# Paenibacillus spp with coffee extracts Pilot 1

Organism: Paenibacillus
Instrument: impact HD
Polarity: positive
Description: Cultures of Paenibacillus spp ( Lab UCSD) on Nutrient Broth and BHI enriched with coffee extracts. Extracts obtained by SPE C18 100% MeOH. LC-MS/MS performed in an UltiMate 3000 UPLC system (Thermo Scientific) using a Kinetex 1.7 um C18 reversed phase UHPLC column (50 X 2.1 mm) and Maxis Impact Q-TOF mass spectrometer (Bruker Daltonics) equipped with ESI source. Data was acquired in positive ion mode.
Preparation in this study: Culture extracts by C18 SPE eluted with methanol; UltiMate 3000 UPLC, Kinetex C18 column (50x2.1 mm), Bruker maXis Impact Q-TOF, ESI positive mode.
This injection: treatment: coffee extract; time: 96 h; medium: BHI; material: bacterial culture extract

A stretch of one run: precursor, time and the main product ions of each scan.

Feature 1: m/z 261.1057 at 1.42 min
++++ [70-100%]: [136.0437, 107.0125]
+++ [30-70%]: [154.0443]
++ [10-30%]: [155.0518, 119.0145, 113.0352, 98.9371, 98.0216, 91.0146, 70.0212]
+ [0-10%]: [261.1055, 188.0815, 153.0360, 147.0134]

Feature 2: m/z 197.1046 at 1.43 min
++++ [70-100%]: [154.0443, 138.0347]
+++ [30-70%]: [197.1031, 124.0779, 98.9370, 70.0212]
++ [10-30%]: [195.0634, 169.1062, 153.0369, 150.9390, 132.9261, 123.0091, 110.0346, 98.0211]

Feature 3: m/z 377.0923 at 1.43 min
++++ [70-100%]: [333.0406, 136.0433]
+++ [30-70%]: [208.9787]
++ [10-30%]: [335.0779, 334.0431, 317.0692, 315.0268, 292.9689, 256.9487, 235.1228, 226.9906, 116.0359, 98.9369]
+ [0-10%]: [274.9597]

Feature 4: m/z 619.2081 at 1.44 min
++++ [70-100%]: [540.0032]
+++ [30-70%]: [558.0138, 477.9851]
++ [10-30%]: [475.9884, 455.9811, 415.9644, 413.9685, 393.9621, 335.0792, 331.9407]
+ [0-10%]: [541.0058, 377.0927, 359.0797, 351.9492]

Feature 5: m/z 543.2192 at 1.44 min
++++ [70-100%]: [283.0894]
++ [10-30%]: [284.0933, 280.0809]
+ [0-10%]: [373.1611, 335.0773]

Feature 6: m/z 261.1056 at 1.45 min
++++ [70-100%]: [136.0438, 107.0125]
+++ [30-70%]: [154.0443]
++ [10-30%]: [155.0517, 119.0151, 113.0353, 98.9371, 98.0219, 91.0145, 70.0208]
+ [0-10%]: [188.0822, 153.0368, 147.0137, 116.9506]

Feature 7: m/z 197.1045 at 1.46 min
++++ [70-100%]: [154.0444]
+++ [30-70%]: [138.0341, 124.0781, 70.0215]
++ [10-30%]: [197.1037, 169.1062, 153.0364, 132.9257, 110.0350, 100.0380, 98.9374, 98.0218, 72.0372]
+ [0-10%]: [195.0624]

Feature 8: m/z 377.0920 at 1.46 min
++++ [70-100%]: [333.0394, 136.0435]
++ [10-30%]: [335.0811, 334.0452, 315.0267, 292.9732, 274.9593, 235.1219, 234.9391, 208.9792, 173.0652, 155.0525, 116.0350, 98.9376]

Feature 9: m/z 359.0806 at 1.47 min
++++ [70-100%]: [335.0786]
+++ [30-70%]: [317.0678, 299.0546]
++ [10-30%]: [336.0840, 98.9367]
+ [0-10%]: [319.1077, 318.0736, 292.9697, 211.0065, 192.9928, 176.0940, 129.0694, 110.0358, 84.0389]

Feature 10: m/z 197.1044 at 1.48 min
++++ [70-100%]: [154.0443]
+++ [30-70%]: [197.1041, 124.0780, 98.0217, 70.0210]
++ [10-30%]: [169.1063, 153.0358, 141.1072, 138.0348, 110.0349, 72.0373]
+ [0-10%]: [132.9263, 100.0374, 98.9379]

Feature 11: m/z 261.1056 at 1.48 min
++++ [70-100%]: [136.0437, 107.0124]
+++ [30-70%]: [154.0443, 98.9373]
++ [10-30%]: [155.0522, 119.0146, 116.9509, 113.0354, 98.0214, 91.0149, 70.0210]
+ [0-10%]: [261.1049, 188.0813, 137.0461]

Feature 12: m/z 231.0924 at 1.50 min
++++ [70-100%]: [158.0678]
+++ [30-70%]: [168.0527, 143.0420]
++ [10-30%]: [157.0598, 156.0521, 154.0358, 146.0305, 144.0486, 130.0319]
+ [0-10%]: [188.0456, 167.0466, 159.0705, 125.0386, 118.0321]

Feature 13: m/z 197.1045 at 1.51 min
++++ [70-100%]: [154.0442]
+++ [30-70%]: [169.1060, 124.0781, 98.0216, 70.0210]
++ [10-30%]: [197.1046, 153.0364, 141.1075, 138.0343, 72.0371]
+ [0-10%]: [155.0494, 150.9393, 132.9261, 100.0375]

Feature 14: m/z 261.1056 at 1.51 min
++++ [70-100%]: [136.0438, 107.0127]
+++ [30-70%]: [154.0443, 98.9373]
++ [10-30%]: [155.0519, 119.0145, 116.9504, 113.0352, 98.0219]
+ [0-10%]: [261.1048, 188.0820, 137.0460, 91.0148, 70.0208]

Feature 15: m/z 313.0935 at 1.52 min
++++ [70-100%]: [98.9371]
+++ [30-70%]: [116.9501]
++ [10-30%]: [313.0944, 289.0915, 179.0910, 134.9639]
+ [0-10%]: [289.0519, 271.0750, 269.0425, 253.0082, 197.1038, 190.9982, 167.9816, 152.9742]

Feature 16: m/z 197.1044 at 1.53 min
++++ [70-100%]: [154.0444]
+++ [30-70%]: [124.0780, 98.0219, 70.0211]
++ [10-30%]: [197.1045, 169.1061, 153.0362, 141.1077, 138.0344, 132.9250, 98.9373, 72.0372]
+ [0-10%]: [150.9398, 100.0382]

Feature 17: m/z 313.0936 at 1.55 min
++++ [70-100%]: [98.9372]
+++ [30-70%]: [116.9513]
++ [10-30%]: [167.9824, 134.9640]
+ [0-10%]: [313.0966, 289.0924, 274.9584, 271.0804, 271.0489, 269.0418, 155.0514, 152.9774, 130.9685, 86.0559]

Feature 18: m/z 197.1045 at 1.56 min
++++ [70-100%]: [154.0441]
+++ [30-70%]: [197.1043, 138.0347, 124.0782, 98.0215, 70.0211]
++ [10-30%]: [195.0633, 169.1058, 153.0363, 150.9388, 141.1072, 132.9260, 110.0355, 98.9374]

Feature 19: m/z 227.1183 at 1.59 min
++++ [70-100%]: [170.0406]
+++ [30-70%]: [227.1174, 199.1221, 136.0811, 114.0204, 86.0562, 86.0189]
++ [10-30%]: [181.0719, 171.0479, 169.0318, 158.0687, 153.1098, 114.0565, 68.0051]

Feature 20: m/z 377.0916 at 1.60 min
++++ [70-100%]: [136.0441]
+++ [30-70%]: [333.0416, 208.9777, 98.9374]
++ [10-30%]: [335.0775, 334.0427, 315.0270, 292.9713, 274.9598, 256.9449, 197.1021, 137.0456, 116.9510, 116.0356]

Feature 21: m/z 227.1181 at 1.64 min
++++ [70-100%]: [170.0415]
+++ [30-70%]: [227.1172, 199.1196, 136.0804, 114.0195, 86.0556, 86.0198]
++ [10-30%]: [153.1085, 114.0555, 68.0051]
+ [0-10%]: [169.0345, 154.0957, 153.0379, 69.0257]

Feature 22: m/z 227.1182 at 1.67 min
++++ [70-100%]: [170.0413]
+++ [30-70%]: [227.1172, 199.1201, 136.0800, 114.0195, 86.0558, 86.0191]
++ [10-30%]: [153.1085, 125.0371, 114.0569, 68.0054]
+ [0-10%]: [181.1093, 169.0336, 154.0920]

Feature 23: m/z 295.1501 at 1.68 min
++++ [70-100%]: [136.0435]
+++ [30-70%]: [98.9376]
++ [10-30%]: [247.0885, 231.0926, 132.9268, 119.0148, 116.9513, 91.0133, 84.0397]
+ [0-10%]: [175.0599, 141.0354, 137.0473, 134.9645, 120.0459]

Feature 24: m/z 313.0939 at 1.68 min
++++ [70-100%]: [98.9372]
++ [10-30%]: [289.0516, 271.0419, 134.9643, 116.9508]
+ [0-10%]: [313.0916, 289.0890, 175.0909, 163.0111, 155.0523, 127.0524, 112.9561, 110.0350, 86.0560]

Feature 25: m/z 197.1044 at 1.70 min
++++ [70-100%]: [138.0347]
+++ [30-70%]: [154.0444, 150.9386, 132.9257, 124.0782, 70.0212]
++ [10-30%]: [195.0619, 169.1070, 153.0367, 116.9506, 110.0355, 98.9366, 98.0219, 72.8937]

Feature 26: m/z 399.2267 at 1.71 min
++++ [70-100%]: [286.1353]
+++ [30-70%]: [399.2243]
++ [10-30%]: [287.1400, 268.1225, 251.0960, 209.0694, 181.0712, 154.0319, 132.0683, 115.0521, 112.0521, 98.9368, 86.0553]
+ [0-10%]: [274.9565]

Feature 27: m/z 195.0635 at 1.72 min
++++ [70-100%]: [138.0345]
+++ [30-70%]: [110.0346]
++ [10-30%]: [195.0624, 154.0440, 150.9392, 132.9267, 123.0086, 70.0209]
+ [0-10%]: [142.9233, 124.0776, 98.0223, 83.0192, 72.8934, 70.9135]

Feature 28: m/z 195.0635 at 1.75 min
++++ [70-100%]: [138.0344]
++ [10-30%]: [195.0631, 150.9400, 132.9258, 123.0085, 110.0356]
+ [0-10%]: [154.0444, 142.9232, 139.0385, 109.0037, 98.0213, 83.0194, 72.8938, 70.9142]

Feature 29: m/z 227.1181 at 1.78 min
++++ [70-100%]: [227.1178, 86.0193]
+++ [30-70%]: [170.0414, 136.0802, 114.0559, 114.0197]
++ [10-30%]: [199.1193, 154.0935, 153.1087, 143.0504, 125.0368, 86.0560, 72.0004, 68.0048]

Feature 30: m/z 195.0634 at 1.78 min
++++ [70-100%]: [138.0345]
++ [10-30%]: [195.0634, 132.9261, 123.0091, 110.0355]
+ [0-10%]: [181.1065, 154.0445, 150.9388, 139.0373, 109.0036, 83.0189, 72.8935, 70.0216]

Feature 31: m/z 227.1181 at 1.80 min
++++ [70-100%]: [227.1180, 86.0194]
+++ [30-70%]: [199.1200, 170.0412, 136.0800, 114.0559, 114.0195]
++ [10-30%]: [154.0934, 153.1086, 143.0512, 86.0559, 72.0007, 68.0048]
+ [0-10%]: [125.0378]

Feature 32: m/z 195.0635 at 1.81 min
++++ [70-100%]: [138.0345]
++ [10-30%]: [195.0631, 123.0092, 110.0353]
+ [0-10%]: [139.0379, 109.0034, 83.0192]

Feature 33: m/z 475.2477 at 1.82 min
++++ [70-100%]: [249.1019]
++ [10-30%]: [319.1053, 273.1111, 267.1142, 251.0633, 227.1172]
+ [0-10%]: [368.6740, 368.1715, 301.0924, 264.1069, 250.1053, 229.1339, 228.1218, 183.1230]

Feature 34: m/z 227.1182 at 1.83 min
++++ [70-100%]: [227.1178, 86.0195]
+++ [30-70%]: [199.1205, 170.0415, 136.0800, 114.0559, 114.0195]
++ [10-30%]: [153.1090, 143.0502, 125.0376, 86.0560, 72.0005, 68.0051]
+ [0-10%]: [154.0933]

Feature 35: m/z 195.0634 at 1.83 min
++++ [70-100%]: [138.0345]
++ [10-30%]: [195.0631, 123.0089, 110.0352]
+ [0-10%]: [139.0374, 109.0031, 83.0191]

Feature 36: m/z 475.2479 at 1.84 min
++++ [70-100%]: [249.1015]
++ [10-30%]: [273.1108, 267.1141, 227.1169]
+ [0-10%]: [368.1733, 319.1038, 301.0912, 268.1115, 264.1038, 251.0623, 250.1061, 229.1354, 195.0635, 98.9385]

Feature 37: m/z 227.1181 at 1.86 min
++++ [70-100%]: [227.1174, 86.0193]
+++ [30-70%]: [199.1197, 170.0415, 136.0803, 114.0557, 114.0195]
++ [10-30%]: [153.1095, 143.0499, 126.0204, 125.0372, 86.0557, 72.0012, 68.0047]

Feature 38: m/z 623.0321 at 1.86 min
++++ [70-100%]: [623.0315, 540.0032]
+++ [30-70%]: [558.0148, 477.9840]
++ [10-30%]: [541.0053, 475.9890, 455.9817, 415.9641, 413.9688, 393.9617, 331.9416]
+ [0-10%]: [457.9766, 351.9481, 289.9274]

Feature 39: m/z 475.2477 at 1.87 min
++++ [70-100%]: [249.1013]
++ [10-30%]: [329.0659, 319.1041, 311.0533, 301.0925, 268.1169, 267.1138, 252.9550, 251.0634, 250.1078, 195.0628, 116.9523, 98.9373]
+ [0-10%]: [473.2274]

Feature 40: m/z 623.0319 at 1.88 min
++++ [70-100%]: [623.0308, 540.0033]
+++ [30-70%]: [558.0150, 477.9842]
++ [10-30%]: [475.9880, 455.9808, 415.9648, 413.9691, 393.9614, 331.9418]
+ [0-10%]: [541.0072, 457.9781, 351.9480, 289.9272]

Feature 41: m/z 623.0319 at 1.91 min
++++ [70-100%]: [623.0319, 540.0030]
+++ [30-70%]: [558.0141, 477.9840]
++ [10-30%]: [541.0070, 475.9888, 455.9812, 415.9643, 413.9696, 393.9619, 331.9409]
+ [0-10%]: [457.9789, 351.9498, 289.9280]

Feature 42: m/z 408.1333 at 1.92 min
++++ [70-100%]: [241.0568]
+++ [30-70%]: [320.0927, 232.0510, 227.1180, 195.0639]
++ [10-30%]: [217.0477, 204.0387]
+ [0-10%]: [287.0514, 242.0600, 223.0447, 213.0993, 210.0551, 194.0550, 175.0238]

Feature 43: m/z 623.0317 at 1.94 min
++++ [70-100%]: [623.0315, 540.0037]
+++ [30-70%]: [558.0138, 477.9843]
++ [10-30%]: [475.9889, 455.9817, 415.9646, 413.9703, 393.9613, 351.9492, 331.9411]
+ [0-10%]: [541.0052, 457.9758, 289.9272]

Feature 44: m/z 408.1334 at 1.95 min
++++ [70-100%]: [241.0572]
+++ [30-70%]: [232.0513, 227.1175, 195.0633]
++ [10-30%]: [320.0933, 223.0447, 217.0472, 204.0387]
+ [0-10%]: [287.0492, 269.0406, 214.0361, 210.0529, 175.0237, 98.9371]

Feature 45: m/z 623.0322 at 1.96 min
++++ [70-100%]: [623.0313, 540.0034]
+++ [30-70%]: [558.0142, 477.9841]
++ [10-30%]: [541.0052, 475.9888, 455.9812, 415.9647, 413.9690, 393.9619, 351.9489, 331.9419]
+ [0-10%]: [457.9781, 289.9280]

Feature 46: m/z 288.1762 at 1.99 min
++++ [70-100%]: [86.0557]
+++ [30-70%]: [227.1179, 129.0697]
++ [10-30%]: [175.0815, 118.0510]
+ [0-10%]: [228.1246, 199.1219, 181.1073, 171.0845, 153.1106, 143.0863, 110.0350, 86.0202, 72.0367]

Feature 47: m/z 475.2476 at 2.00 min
++++ [70-100%]: [249.1014]
++ [10-30%]: [250.1065, 227.1198]
+ [0-10%]: [319.1024, 301.0922, 267.1125, 251.0646, 195.0626, 98.9365]

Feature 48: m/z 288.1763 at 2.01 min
++++ [70-100%]: [86.0558]
++ [10-30%]: [227.1178, 175.0812, 129.0693, 118.0520, 72.0374]
+ [0-10%]: [143.0878, 87.0577, 69.0257]

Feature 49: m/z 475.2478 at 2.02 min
++++ [70-100%]: [249.1019]
++ [10-30%]: [301.0948, 250.1053, 227.1168]
+ [0-10%]: [473.2262, 329.0643, 319.1073, 267.1163, 251.0674, 195.0630, 181.1064, 116.9501, 98.9371]

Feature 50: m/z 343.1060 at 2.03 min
++++ [70-100%]: [98.9372]
+++ [30-70%]: [319.1049, 301.0928, 283.0810, 195.0630]
++ [10-30%]: [317.0633, 299.0553, 281.0383, 265.0710, 134.9640, 116.9472]
+ [0-10%]: [273.0936, 227.1156, 223.0529]

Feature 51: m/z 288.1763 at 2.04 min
++++ [70-100%]: [86.0558]
++ [10-30%]: [129.0689, 118.0511, 72.0371]
+ [0-10%]: [227.1170, 195.0623, 175.0801, 143.0872, 130.0310, 98.9362, 87.0599, 69.0259]

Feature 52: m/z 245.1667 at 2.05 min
++++ [70-100%]: [86.0558]
++ [10-30%]: [181.0716, 154.0441, 120.0465, 98.9360, 69.0250]
+ [0-10%]: [172.0847, 153.0380, 153.0121, 125.0364, 116.9492, 110.0352, 98.0207, 70.0212]

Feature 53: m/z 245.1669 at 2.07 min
++++ [70-100%]: [86.0557]
++ [10-30%]: [154.0445, 120.0468, 69.0256]
+ [0-10%]: [181.0730, 172.0846, 116.9499, 98.9362, 87.0578, 84.0387, 84.0023, 70.0215]

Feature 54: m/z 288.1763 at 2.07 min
++++ [70-100%]: [86.0559]
++ [10-30%]: [130.0326, 129.0686, 118.0516, 72.0369]
+ [0-10%]: [227.1157, 195.0620, 175.0799, 170.0317, 87.0605, 69.0258]

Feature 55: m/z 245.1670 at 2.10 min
++++ [70-100%]: [86.0556]
++ [10-30%]: [120.0467, 69.0253]
+ [0-10%]: [181.0718, 154.0448, 153.0371, 153.0125, 144.0058, 132.0683, 118.9836, 98.9368, 87.0569, 70.0212]

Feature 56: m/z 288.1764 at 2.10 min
++++ [70-100%]: [86.0555]
+++ [30-70%]: [129.0686]
++ [10-30%]: [175.0824, 130.0313, 118.0513, 72.0364]
+ [0-10%]: [227.1155, 195.0631, 157.0689, 143.0875, 138.0357, 110.0326, 98.9377, 87.0587]

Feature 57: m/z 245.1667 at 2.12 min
++++ [70-100%]: [86.0554]
++ [10-30%]: [181.0707, 154.0443, 120.0457, 98.9390, 69.0256]
+ [0-10%]: [153.0119, 149.0517, 144.0069, 125.0354, 116.9514, 103.0181, 87.0597, 70.0219]

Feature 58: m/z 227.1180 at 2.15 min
++++ [70-100%]: [181.0708]
+++ [30-70%]: [125.0371]
++ [10-30%]: [153.0728]
+ [0-10%]: [153.1086, 124.0788, 114.0187, 86.0558, 84.0031, 70.0207, 68.0050]

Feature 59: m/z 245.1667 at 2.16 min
++++ [70-100%]: [86.0555]
+++ [30-70%]: [154.0436, 120.0459]
++ [10-30%]: [181.0690, 69.0257]
+ [0-10%]: [185.1026, 153.0683, 153.0392, 126.0450, 110.0357, 103.0150, 98.9369, 98.0214, 70.0195]

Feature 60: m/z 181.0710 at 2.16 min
++++ [70-100%]: [181.0713, 125.0380]
+++ [30-70%]: [98.9373]
++ [10-30%]: [116.9518, 98.0222]
+ [0-10%]: [153.1083, 153.0732, 126.0389, 111.0198, 97.0369, 84.0025, 82.0230, 80.0077, 70.0214]

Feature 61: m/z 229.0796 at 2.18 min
++++ [70-100%]: [181.0712]
+++ [30-70%]: [125.0372]
++ [10-30%]: [153.0726]
+ [0-10%]: [182.0737, 84.0039, 70.0210]

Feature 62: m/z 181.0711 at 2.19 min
++++ [70-100%]: [181.0717, 125.0373]
+++ [30-70%]: [98.9369]
++ [10-30%]: [153.1061, 116.9504, 70.0204]
+ [0-10%]: [153.0723, 151.0971, 135.0584, 126.0404, 111.0214, 80.0077, 71.9999, 71.9076]

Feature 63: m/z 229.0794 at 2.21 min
++++ [70-100%]: [181.0710]
+++ [30-70%]: [125.0374]
++ [10-30%]: [153.0724]
+ [0-10%]: [182.0744, 126.0402, 84.0026, 70.0206]

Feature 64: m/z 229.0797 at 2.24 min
++++ [70-100%]: [181.0713]
+++ [30-70%]: [125.0371]
++ [10-30%]: [153.0727]
+ [0-10%]: [183.0662, 182.0748, 84.0033, 70.0205]

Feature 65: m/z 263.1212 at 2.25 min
++++ [70-100%]: [120.0463]
++ [10-30%]: [116.0362, 103.0166, 98.9380, 70.0216]
+ [0-10%]: [136.0428, 121.0492, 116.9513, 99.9414, 93.0291]

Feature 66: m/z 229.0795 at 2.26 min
++++ [70-100%]: [181.0711]
+++ [30-70%]: [125.0373]
++ [10-30%]: [183.0662, 153.0725]
+ [0-10%]: [182.0732, 167.0458, 126.0402, 70.0209]

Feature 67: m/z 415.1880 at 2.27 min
++++ [70-100%]: [136.0435]
+++ [30-70%]: [244.1208, 227.0927]
++ [10-30%]: [407.1961, 332.0784, 137.0463]
+ [0-10%]: [379.1994, 314.0657, 296.0572, 239.0798, 209.0809, 157.0684, 119.0143, 70.0216]

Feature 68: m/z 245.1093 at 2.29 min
++++ [70-100%]: [182.0704, 172.0848]
+++ [30-70%]: [171.0768, 170.0686, 168.0527, 167.0452, 157.0597]
++ [10-30%]: [228.0805, 183.0743, 158.0661, 156.0514, 144.0492, 131.0398, 130.0322]

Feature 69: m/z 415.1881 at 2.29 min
++++ [70-100%]: [136.0441]
+++ [30-70%]: [244.1208, 227.0929]
++ [10-30%]: [407.1957, 332.0793]
+ [0-10%]: [379.1988, 245.1184, 239.0812, 228.0953, 157.0686, 137.0483, 119.0139, 110.0348, 70.0211]

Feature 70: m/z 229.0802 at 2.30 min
++++ [70-100%]: [167.0448]
+++ [30-70%]: [182.0709, 181.0712, 168.0519]
++ [10-30%]: [183.0689, 125.0369, 91.0143]
+ [0-10%]: [153.0733, 136.0446, 130.0322, 119.0143, 86.0574, 84.0396, 70.0209]

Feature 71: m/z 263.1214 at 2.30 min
++++ [70-100%]: [120.0461]
++ [10-30%]: [170.0412, 116.0362, 103.0162]
+ [0-10%]: [215.0952, 187.0977, 170.0691, 160.0853, 121.0501, 116.9515, 98.9368, 86.0194, 70.0205]

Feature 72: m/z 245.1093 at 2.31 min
++++ [70-100%]: [182.0705, 172.0848]
+++ [30-70%]: [171.0768, 170.0688, 168.0529, 167.0453, 157.0596, 130.0325]
++ [10-30%]: [183.0738, 158.0665, 156.0519, 146.0299, 144.0499, 131.0395]

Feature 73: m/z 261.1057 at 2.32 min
++++ [70-100%]: [120.0463]
+++ [30-70%]: [98.9376]
++ [10-30%]: [187.0981, 170.0414, 160.0837, 116.9505, 103.0168]
+ [0-10%]: [170.0684, 134.9642, 121.0491, 91.0149, 86.0194, 84.0394, 68.0049]

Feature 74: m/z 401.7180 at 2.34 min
++++ [70-100%]: [244.1094]
+++ [30-70%]: [299.1927, 147.0458, 136.0434, 130.0171]
++ [10-30%]: [281.1807, 261.1049, 233.1080, 227.0815, 183.1234, 181.1076, 129.0691, 84.0396, 70.0208]

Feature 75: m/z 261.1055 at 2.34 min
++++ [70-100%]: [120.0462]
++ [10-30%]: [187.0976, 170.0690, 170.0413, 160.0834, 103.0167, 98.9372, 86.0197]
+ [0-10%]: [261.1045, 215.0944, 121.0500, 116.9511, 91.0150, 68.0052]

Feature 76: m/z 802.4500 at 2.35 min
++++ [70-100%]: [244.1095]
+++ [30-70%]: [802.4493, 504.2419]
++ [10-30%]: [559.3235, 299.1924, 283.0889, 261.1053, 245.1135]
+ [0-10%]: [560.3240, 531.3240, 505.2407, 407.1853, 233.1076, 147.0461]

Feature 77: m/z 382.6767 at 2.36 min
++++ [70-100%]: [244.1466]
+++ [30-70%]: [195.0518, 167.0537, 147.0824]
++ [10-30%]: [259.0564, 245.1495, 226.1334, 217.1105, 196.0359, 185.0667, 178.0233, 129.0695, 110.0351, 70.0216]

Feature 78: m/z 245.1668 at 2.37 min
++++ [70-100%]: [182.0705, 172.0845, 86.0559]
+++ [30-70%]: [171.0766, 170.0690, 168.0527, 167.0449, 157.0592, 130.0321]
++ [10-30%]: [228.0805, 158.0656, 156.0518, 144.0499, 120.0466]

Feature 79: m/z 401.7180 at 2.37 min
++++ [70-100%]: [244.1098]
+++ [30-70%]: [299.1929, 147.0458, 136.0436]
++ [10-30%]: [281.1806, 261.1047, 233.1084, 227.0824, 183.1233, 181.1074, 130.0170, 129.0694, 84.0400, 70.0212]

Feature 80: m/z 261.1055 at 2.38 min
++++ [70-100%]: [120.0460]
+++ [30-70%]: [98.9374]
++ [10-30%]: [187.0973, 170.0693, 170.0412, 160.0835, 116.9508, 103.0165, 86.0190]
+ [0-10%]: [215.0948, 134.9645, 121.0500, 91.0144, 68.0052]

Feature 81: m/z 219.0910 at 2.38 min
++++ [70-100%]: [120.0464]
+++ [30-70%]: [98.9372]
++ [10-30%]: [146.0654, 128.0255, 116.9507, 112.9990, 103.0165]
+ [0-10%]: [134.9639, 130.0325, 129.0368, 121.0500, 105.0335, 93.0296, 91.0144]

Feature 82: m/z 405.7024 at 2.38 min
++++ [70-100%]: [136.0436]
+++ [30-70%]: [244.1094]
++ [10-30%]: [239.1295, 227.0835, 181.0714, 147.0459, 147.0140, 129.0691, 120.0469, 119.0148]
+ [0-10%]: [245.1117, 137.0471, 130.0172, 70.0209]

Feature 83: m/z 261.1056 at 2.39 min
++++ [70-100%]: [120.0464]
+++ [30-70%]: [170.0409]
++ [10-30%]: [187.0980, 170.0691, 160.0836, 116.9510, 103.0163, 98.9375, 86.0192]
+ [0-10%]: [215.0959, 134.9644, 121.0500, 91.0147, 68.0048]

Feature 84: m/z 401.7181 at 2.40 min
++++ [70-100%]: [244.1096, 136.0438]
+++ [30-70%]: [299.1935, 288.1866, 233.1082, 147.0458, 129.0694, 84.0399]
++ [10-30%]: [281.1809, 261.1052, 227.0823, 181.1077, 130.0171, 70.0211]

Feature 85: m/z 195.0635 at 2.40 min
++++ [70-100%]: [138.0344]
++ [10-30%]: [195.0630, 132.9265, 123.0084, 110.0351]
+ [0-10%]: [154.0448, 150.9392, 147.0619, 142.9232, 139.0372, 124.0777, 109.0036, 83.0191, 72.8932]

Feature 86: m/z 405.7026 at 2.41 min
++++ [70-100%]: [136.0437]
+++ [30-70%]: [244.1099]
++ [10-30%]: [245.1131, 240.1159, 227.0811, 187.0828, 181.0714, 147.0470, 147.0121, 137.0459, 129.0694, 120.0462, 70.0209]
+ [0-10%]: [86.0567]

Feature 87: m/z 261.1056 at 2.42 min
++++ [70-100%]: [120.0462]
+++ [30-70%]: [170.0414]
++ [10-30%]: [170.0685, 114.0195, 103.0169, 98.9372, 86.0194]
+ [0-10%]: [261.1048, 233.1072, 169.0336, 131.0172, 121.0496, 116.9512, 91.0146]

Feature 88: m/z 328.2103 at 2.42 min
++++ [70-100%]: [229.1337]
+++ [30-70%]: [70.0209]
++ [10-30%]: [169.1056]
+ [0-10%]: [230.1375, 183.1234, 136.0445, 120.0467, 110.0361, 86.0556, 72.0373]

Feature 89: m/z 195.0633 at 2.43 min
++++ [70-100%]: [138.0343]
++ [10-30%]: [195.0630, 132.9261, 123.0082, 110.0350]
+ [0-10%]: [154.0444, 150.9386, 139.0369, 109.0037, 98.0213, 83.0195]

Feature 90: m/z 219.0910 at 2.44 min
++++ [70-100%]: [120.0460, 98.9374]
+++ [30-70%]: [116.9512]
++ [10-30%]: [146.0651, 134.9639, 112.9996, 103.0163, 91.0144]
+ [0-10%]: [152.9767, 144.0511, 129.0362, 128.0262, 121.0515, 105.0339]

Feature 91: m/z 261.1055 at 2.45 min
++++ [70-100%]: [120.0463]
+++ [30-70%]: [170.0413]
++ [10-30%]: [114.0196, 103.0170, 86.0195]
+ [0-10%]: [261.1053, 233.1082, 171.0442, 170.0688, 169.0333, 131.0166, 126.0089, 121.0498, 91.0149]
